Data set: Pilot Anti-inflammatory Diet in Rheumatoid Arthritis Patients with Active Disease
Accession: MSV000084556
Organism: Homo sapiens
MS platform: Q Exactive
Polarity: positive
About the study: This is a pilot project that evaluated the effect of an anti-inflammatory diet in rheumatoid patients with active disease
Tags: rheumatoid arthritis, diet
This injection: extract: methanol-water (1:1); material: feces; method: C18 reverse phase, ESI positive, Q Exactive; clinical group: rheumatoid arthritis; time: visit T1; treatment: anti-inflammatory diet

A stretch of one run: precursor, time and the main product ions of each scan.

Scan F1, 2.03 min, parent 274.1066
{"peaks": [[70.066, 8], [72.081, 7], [84.081, 5], [86.097, 11], [129.103, 10], [132.081, 7], [170.060, 10], [228.100, 4], [256.096, 5], [274.107, 100]]}

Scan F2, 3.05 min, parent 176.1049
{"peaks": [[106.066, 1], [130.065, 10], [148.076, 1], [176.105, 100]]}

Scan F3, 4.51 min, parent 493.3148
{"peaks": [[107.086, 12], [109.101, 9], [119.086, 11], [121.102, 9], [157.102, 10], [171.117, 9], [217.123, 11], [253.194, 10], [475.296, 9], [493.313, 100]]}

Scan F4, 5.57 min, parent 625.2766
{"peaks": [[203.872, 2], [239.140, 48], [257.151, 100], [258.158, 13], [294.087, 7], [391.114, 4], [443.208, 2], [619.961, 2]]}

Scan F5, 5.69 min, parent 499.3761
{"peaks": [[55.042, 5], [137.939, 6], [417.210, 9], [469.363, 19], [499.374, 100]]}

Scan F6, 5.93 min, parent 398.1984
{"peaks": [[175.007, 22], [187.005, 25], [191.001, 46], [205.017, 24], [217.053, 100], [273.079, 71], [291.090, 26], [301.111, 29], [357.170, 25], [375.184, 80]]}

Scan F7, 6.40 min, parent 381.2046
{"peaks": [[116.972, 28], [158.995, 21], [173.011, 36], [174.990, 48], [177.006, 24], [185.012, 17], [189.006, 55], [299.151, 29], [317.162, 100], [335.173, 55]]}

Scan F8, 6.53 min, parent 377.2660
{"peaks": [[76.009, 6], [107.099, 6], [210.987, 7], [336.171, 16], [377.266, 100]]}

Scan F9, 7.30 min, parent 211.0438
{"peaks": [[86.996, 4], [119.957, 37], [137.968, 13], [150.067, 9], [151.012, 15], [152.007, 100], [168.077, 38], [169.080, 17], [187.995, 7], [194.018, 7]]}

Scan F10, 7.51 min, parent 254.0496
{"peaks": [[110.056, 14], [152.007, 13], [177.985, 14], [195.013, 100]]}

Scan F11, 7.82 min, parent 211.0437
{"peaks": [[57.074, 5], [150.067, 6], [151.011, 12], [151.070, 7], [151.159, 6], [152.007, 100], [155.087, 7], [168.077, 38], [169.080, 27], [193.853, 6]]}

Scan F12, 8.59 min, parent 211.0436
{"peaks": [[151.011, 9], [152.007, 100], [162.069, 6], [168.077, 13], [170.030, 13], [173.214, 6], [178.783, 6]]}

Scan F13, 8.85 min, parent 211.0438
{"peaks": [[119.976, 7], [151.012, 18], [152.007, 100], [169.081, 10], [170.031, 27], [193.871, 10]]}

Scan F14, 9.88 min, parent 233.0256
{"peaks": [[83.061, 8], [87.978, 60], [104.009, 100], [105.004, 16], [127.069, 7], [133.140, 6], [147.014, 39], [150.066, 18], [224.019, 7], [224.968, 6]]}

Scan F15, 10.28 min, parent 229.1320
{"peaks": [[65.027, 3], [91.874, 3], [93.860, 3], [106.041, 5], [106.053, 5], [147.067, 11], [147.079, 11], [165.091, 4], [187.098, 35], [188.106, 100]]}
